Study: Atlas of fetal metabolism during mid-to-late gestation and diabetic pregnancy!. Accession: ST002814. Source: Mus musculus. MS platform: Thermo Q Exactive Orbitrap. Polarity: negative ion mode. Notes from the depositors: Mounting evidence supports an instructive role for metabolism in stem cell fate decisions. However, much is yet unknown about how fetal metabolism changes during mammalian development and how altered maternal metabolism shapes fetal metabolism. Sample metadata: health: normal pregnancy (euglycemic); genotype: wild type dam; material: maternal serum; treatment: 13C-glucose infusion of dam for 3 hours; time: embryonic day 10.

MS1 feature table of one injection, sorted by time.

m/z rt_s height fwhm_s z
195.0319 496 6.7e4 38 -
257.0349 496 5.6e4 25 -
296.0363 496 4.5e4 12 -
162.0471 496 3.9e4 22 -
196.0688 496 3.5e4 12 -
154.0856 496 3.4e4 89 -
284.2662 496 3.4e4 86 -
163.0289 496 2.7e4 44 -
94.9689 496 2.5e4 44 -
685.0310 496 2.2e4 13 -
547.1352 499 7.7e4 25 1
374.9764 499 7.0e4 13 -
485.0639 499 6.7e4 16 -
131.0238 499 6.6e4 13 -
516.1114 499 6.3e4 16 -
558.0615 499 5.0e4 13 -
683.0320 499 4.6e4 12 -
254.0328 499 3.6e4 16 -
218.0293 499 3.2e4 22 -
89.0411 499 2.9e4 89 -
241.2160 499 2.5e4 86 -
501.0416 499 2.4e4 13 -
250.1437 499 2.0e4 16 -
193.0337 502 4.9e5 22 -
463.0951 502 3.3e5 13 -
363.0318 502 3.1e5 16 -
194.0371 502 1.3e5 22 -
80.9731 502 1.1e5 16 -
373.0635 502 1.0e5 13 -
144.0047 502 6.9e4 37 -
174.0149 502 6.3e4 16 -
190.9908 502 6.0e4 28 -
662.0590 502 6.0e4 19 -
483.1078 502 4.7e4 19 -
563.1125 502 4.4e4 19 -
196.0529 502 2.4e4 42 -
275.1065 506 3.4e5 16 -
229.0105 506 2.9e5 16 -
381.0421 506 2.5e5 16 1
276.1099 506 2.4e5 16 -
255.0461 506 2.3e5 22 1
174.0109 506 1.2e5 19 -
277.1133 506 1.2e5 16 -
195.0405 506 8.1e4 22 -
405.0894 506 7.3e4 16 -
175.0144 506 7.0e4 19 -
190.9489 506 5.4e4 32 -
337.0398 506 5.3e4 26 -
365.0354 506 5.2e4 13 -
146.0264 506 4.1e4 16 -
505.0777 506 3.9e4 32 -
293.9962 506 3.9e4 26 -
176.0178 506 3.8e4 13 -
355.0501 506 3.7e4 22 -
171.0760 506 3.6e4 32 -
678.0363 506 3.3e4 13 -
289.9940 506 2.9e4 22 -
185.0553 506 2.1e4 13 -
115.0487 509 2.5e5 19 -
426.0202 509 2.4e5 16 -
194.0283 509 2.2e5 29 -
294.9920 509 1.2e5 32 -
255.0586 509 1.2e5 19 -
305.0978 509 1.0e5 35 -
369.9806 509 8.4e4 16 -
581.0857 509 7.9e4 13 -
115.0019 509 7.5e4 29 -
203.0658 509 7.3e4 16 -
422.0760 509 7.1e4 19 -
425.1030 509 6.9e4 19 -
215.0491 509 6.4e4 22 -
303.1297 509 6.4e4 16 -
184.9665 509 5.8e4 22 -
400.0532 509 5.6e4 16 -
386.0545 509 5.3e4 19 -
407.0753 509 5.0e4 19 -
427.0514 509 4.9e4 16 -
134.0345 509 4.6e4 38 -
285.9882 509 4.5e4 25 -
409.0412 509 4.5e4 16 -
661.0603 509 4.2e4 22 -
260.0221 509 4.1e4 19 -
341.1073 509 4.0e4 35 -
677.0372 509 3.3e4 13 -
192.0125 509 3.1e4 16 -
209.0616 509 2.8e4 19 -
182.9763 509 2.1e4 48 -
408.9900 509 1.8e4 22 -
124.0387 509 1.7e4 39 -
87.0071 512 4.1e5 29 1
111.0071 512 3.2e5 29 1
390.9795 512 2.2e5 29 1
165.0388 512 1.9e5 32 1
85.0279 512 1.7e5 35 -
313.0028 512 1.5e5 29 -
372.9687 512 1.5e5 29 1
197.0383 512 1.4e5 26 -
99.0071 512 1.2e5 39 -
368.9831 512 1.0e5 16 -
212.0389 512 9.3e4 29 1
404.0650 512 9.1e4 22 1
182.9539 512 8.9e4 32 -
166.0129 512 8.9e4 19 -
152.0449 512 7.1e4 29 -
191.0890 512 6.0e4 19 -
147.0754 512 5.7e4 16 -
83.0122 512 5.4e4 29 -
147.0086 512 5.4e4 32 -
105.0362 512 4.8e4 51 -
191.0095 512 4.6e4 22 -
312.0066 512 4.3e4 29 -
425.0862 512 3.9e4 13 -
370.9780 512 3.9e4 13 -
185.0261 512 3.7e4 89 -
147.0228 512 3.6e4 26 -
182.9791 512 3.5e4 26 -
196.0354 512 3.4e4 26 -
146.0230 512 3.4e4 48 -
182.9446 512 3.2e4 32 -
208.0450 512 2.4e4 22 -
450.9454 512 2.2e4 19 -
389.0658 512 2.2e4 13 -
277.0406 512 1.9e4 13 -
210.0271 515 3.1e5 16 -
175.0232 515 1.7e5 19 -
429.9671 515 1.4e5 63 -
178.0334 515 9.4e4 19 -
258.0373 515 8.3e4 16 -
174.0503 515 7.0e4 16 -
327.0667 515 6.8e4 48 -
260.9976 515 6.6e4 13 -
120.0108 515 6.6e4 22 -
389.9832 515 6.3e4 26 -
563.1834 515 5.1e4 22 -
213.0002 515 4.8e4 26 -
468.9565 515 4.6e4 26 -
361.0162 515 4.3e4 13 -
371.9726 515 4.2e4 26 -
521.0544 515 4.0e4 26 -
176.0267 515 3.9e4 13 -
122.0230 515 3.4e4 29 -
232.0090 515 3.3e4 13 -
217.0145 515 3.2e4 22 -
553.0739 515 2.9e4 13 -
204.0501 515 2.9e4 16 -
95.0035 515 2.8e4 89 -
123.0467 515 2.6e4 29 -
343.0442 515 2.6e4 29 -
178.0705 515 2.3e4 13 -
161.0074 515 2.3e4 29 -
90.0172 515 1.8e4 16 -
230.9848 515 1.5e4 38 -
353.1475 518 5.3e5 26 -
185.0746 518 2.3e5 29 -
253.0487 518 1.4e5 16 -
150.0382 518 1.3e5 41 1
382.9938 518 1.2e5 22 -
364.9831 518 1.1e5 26 -
352.1441 518 8.7e4 26 -
103.9972 518 8.0e4 95 -
168.9892 518 8.0e4 13 -
298.0223 518 7.3e4 29 -
152.9788 518 6.5e4 26 -
198.9527 518 5.7e4 39 -
545.1734 518 5.7e4 19 -
167.0560 518 5.2e4 92 -
171.0397 518 4.9e4 13 -
146.9804 518 4.7e4 16 -
229.0921 518 4.3e4 23 -
335.1370 518 3.7e4 20 -
293.0111 518 3.2e4 19 -
128.9786 518 2.6e4 19 -
192.9714 518 2.0e4 13 -
184.0711 518 1.9e4 26 -
683.1835 518 1.8e4 16 -
540.1155 518 1.7e4 16 -
260.9919 521 1.1e5 16 -
316.0333 521 6.7e4 23 -
375.1293 521 6.5e4 20 -
251.0024 521 5.8e4 13 -
328.9795 521 5.7e4 13 -
167.0640 521 5.4e4 51 -
357.1023 521 4.8e4 29 -
182.9286 521 4.4e4 29 -
321.1651 521 2.8e4 13 -
251.0743 521 2.7e4 13 -
94.9890 521 2.7e4 89 -
391.0018 521 2.7e4 13 -
667.2058 521 2.6e4 20 -
182.9476 521 2.5e4 32 -
118.0394 521 2.4e4 42 -
307.1498 525 2.9e5 20 1
172.9563 525 1.5e5 23 -
313.1699 525 1.3e5 16 -
428.9668 525 1.0e5 60 -
122.9659 525 8.2e4 23 -
467.9555 525 6.7e4 26 -
223.0444 525 5.9e4 16 -
184.9665 525 5.7e4 20 -
189.0026 525 5.7e4 16 -
258.9198 525 5.0e4 20 -
206.0452 525 4.9e4 20 -
310.1599 525 4.4e4 20 -
188.9378 525 4.3e4 16 -
310.9985 525 4.2e4 26 -
144.9738 525 4.1e4 58 -
399.0219 525 4.1e4 20 -
307.0789 525 3.8e4 51 -
250.0354 525 3.7e4 16 -
336.8969 525 3.6e4 16 -
276.9304 525 3.4e4 20 -
406.9003 525 3.0e4 16 -
166.9557 525 3.0e4 16 -
665.0692 525 2.9e4 13 -
328.9235 525 2.6e4 16 -
298.9120 525 2.4e4 16 -
184.0597 525 2.3e4 48 -
138.9398 525 2.2e4 13 -
140.9763 525 2.2e4 26 -
291.1197 525 2.0e4 19 -
757.9991 525 2.0e4 20 -
742.0216 525 2.0e4 13 -
134.9713 525 1.8e4 13 -
160.9477 525 1.4e4 20 -
398.1284 528 2.7e5 16 1
239.0329 528 1.1e5 13 -
116.0336 528 9.0e4 16 -
116.9579 528 5.0e4 58 -
145.0062 528 4.9e4 13 -
259.0118 528 4.6e4 26 -
431.0203 528 4.6e4 23 -
168.0484 528 4.0e4 89 -
375.0250 528 3.7e4 23 -
94.9914 528 3.7e4 77 -
430.9858 528 3.2e4 13 -
460.1512 528 2.9e4 16 -
261.0274 528 2.6e4 16 -
385.0608 528 2.4e4 13 -
629.0997 528 2.1e4 13 -
154.9456 528 2.0e4 16 -
313.0326 528 1.5e4 16 -
103.0295 531 2.8e5 13 -
339.0554 531 3.7e4 20 -
197.0473 531 3.3e4 16 -
78.9573 535 5.4e5 13 -
274.1398 535 2.1e5 13 -
194.0371 535 1.6e5 20 -
237.9873 535 1.2e5 13 -
195.0405 535 1.2e5 20 -
196.0439 535 1.0e5 20 -
145.0584 535 1.0e5 10 -
359.0481 535 8.7e4 10 -
210.0062 535 8.3e4 13 -
199.0540 535 6.9e4 20 -
291.1384 535 6.2e4 13 -
130.9970 535 5.5e4 13 -
182.9295 535 3.4e4 48 -
166.0165 535 2.1e4 13 -
136.0316 535 1.9e4 32 -
94.9758 535 1.4e4 20 -
254.9120 538 5.4e5 38 -
96.9573 538 2.5e5 10 -
307.0058 538 1.9e5 16 -
288.9954 538 1.7e5 16 -
170.9953 538 1.6e5 92 -
427.0049 538 1.4e5 45 -
221.0587 538 1.3e5 16 1
291.0110 538 1.2e5 13 -
236.9012 538 9.7e4 35 -
182.9547 538 9.3e4 64 -
525.9392 538 7.5e4 45 -
96.9542 538 5.9e4 10 -
403.0735 538 5.6e4 20 -
330.8778 538 4.1e4 29 -
325.1828 538 2.0e4 80 -
334.8780 541 5.5e5 26 -
96.9928 541 2.9e5 13 -
194.9160 541 2.4e5 19 -
608.8352 541 2.3e5 16 -
432.8542 541 1.6e5 23 -
195.0156 541 1.4e5 19 -
292.8687 541 1.2e5 13 -
96.9761 541 1.2e5 44 -
96.9633 541 1.0e5 16 -
292.9799 541 8.7e4 13 -
601.9852 541 6.7e4 19 -
194.9952 541 6.2e4 16 -
176.9087 541 5.9e4 13 -
333.0576 541 5.2e4 13 -
196.8932 541 5.1e4 19 -
96.9624 541 4.6e4 22 -
78.9498 541 4.6e4 16 -
194.9066 541 3.2e4 13 -
176.9962 541 3.1e4 13 -
186.1122 541 2.8e4 86 -
213.0768 541 2.6e4 77 -
135.9434 541 2.6e4 48 -
220.1455 541 2.6e4 86 -
139.0054 541 2.2e4 30 -
510.8584 544 3.8e5 23 -
220.8822 544 3.5e5 16 -
586.8512 544 3.1e5 13 -
318.8590 544 2.8e5 13 -
158.9236 544 2.4e5 13 -
122.9052 544 2.4e5 16 -
238.8930 544 2.2e5 16 -
496.8605 544 1.4e5 13 -
300.8487 544 1.3e5 13 -
684.8277 544 1.3e5 13 -
336.8693 544 1.2e5 16 -
308.0561 544 1.2e5 41 -
392.9026 544 1.2e5 13 -
412.8676 544 1.1e5 26 -
706.8102 544 1.1e5 16 -
182.9873 544 1.0e5 42 -
398.8250 544 1.0e5 13 -
398.8842 544 9.3e4 13 -
510.8417 544 8.9e4 19 -
178.9385 544 8.9e4 13 -
496.8017 544 7.6e4 13 -
202.8717 544 6.7e4 13 -
804.7835 544 6.4e4 13 -
504.0087 544 6.2e4 29 -
401.0674 544 5.3e4 13 -
730.7548 544 5.2e4 16 -
652.7517 544 5.1e4 16 -
526.8303 544 4.7e4 16 -
73.2306 544 4.5e4 13 -
624.7991 544 4.3e4 13 -
434.8461 544 3.5e4 13 -
826.7601 544 2.6e4 13 -
722.7779 544 2.4e4 13 -
114.9564 544 2.2e4 71 -
96.9423 548 3.2e5 16 -
510.9920 548 2.4e5 29 1
534.8018 548 1.0e5 26 -
194.9716 548 1.0e5 16 -
277.0319 548 9.4e4 19 -
632.7795 548 9.2e4 19 -
258.9906 548 8.2e4 19 -
96.9553 548 7.2e4 23 -
356.9673 548 7.0e4 19 -
428.8540 548 6.3e4 26 -
96.9820 548 5.5e4 26 -
105.0176 548 5.4e4 32 -
358.9827 548 5.2e4 16 -
341.0860 548 5.1e4 13 -
328.9728 548 4.6e4 13 -
356.9981 548 4.3e4 16 -
828.7292 548 3.6e4 13 -
728.7883 548 3.1e4 19 -
585.0109 548 2.9e4 13 -
194.9638 548 2.6e4 16 -
117.0540 548 2.6e4 80 -
436.8253 548 2.4e4 19 -
261.1483 548 2.1e4 51 -
232.9780 548 1.9e4 19 -
818.9103 548 1.7e4 16 -
230.9897 551 5.4e5 16 1
385.9877 551 5.0e5 16 -
314.9039 551 4.4e5 32 -
261.0062 551 2.8e5 28 1
96.9936 551 1.8e5 22 -
96.9795 551 1.7e5 16 -
238.9757 551 1.6e5 13 -
230.9955 551 1.3e5 22 -
172.0235 551 1.3e5 16 -
704.9570 551 1.2e5 29 1
182.9366 551 1.1e5 36 -
163.0232 551 1.1e5 19 -
352.8885 551 1.0e5 29 -
133.9987 551 9.3e4 16 -
133.9746 551 9.1e4 13 -
530.9515 551 8.4e4 29 -
183.0303 551 8.4e4 19 -
146.0443 551 6.5e4 19 -
96.9612 551 5.4e4 25 -
413.0152 551 5.2e4 38 -
134.9775 551 5.0e4 9 -
630.8159 551 5.0e4 25 -
394.8441 551 4.2e4 32 -
720.9346 551 3.5e4 26 -
102.0625 551 2.8e4 89 -
802.9333 551 2.8e4 19 -
552.7999 551 2.6e4 25 -
628.9276 551 2.6e4 19 -
414.8842 551 2.5e4 16 -
250.1436 551 2.2e4 58 -
164.9534 551 2.2e4 86 -
132.9964 554 4.6e5 16 -
133.0307 554 4.2e5 12 1
133.0076 554 3.2e5 12 1
133.0526 554 2.9e5 12 -
133.0178 554 2.7e5 16 -
133.0167 554 2.3e5 12 -
132.9711 554 2.2e5 25 -
71.0123 554 2.0e5 16 -
118.0121 554 1.7e5 12 -
133.0235 554 1.3e5 12 -
133.0193 554 1.2e5 12 -
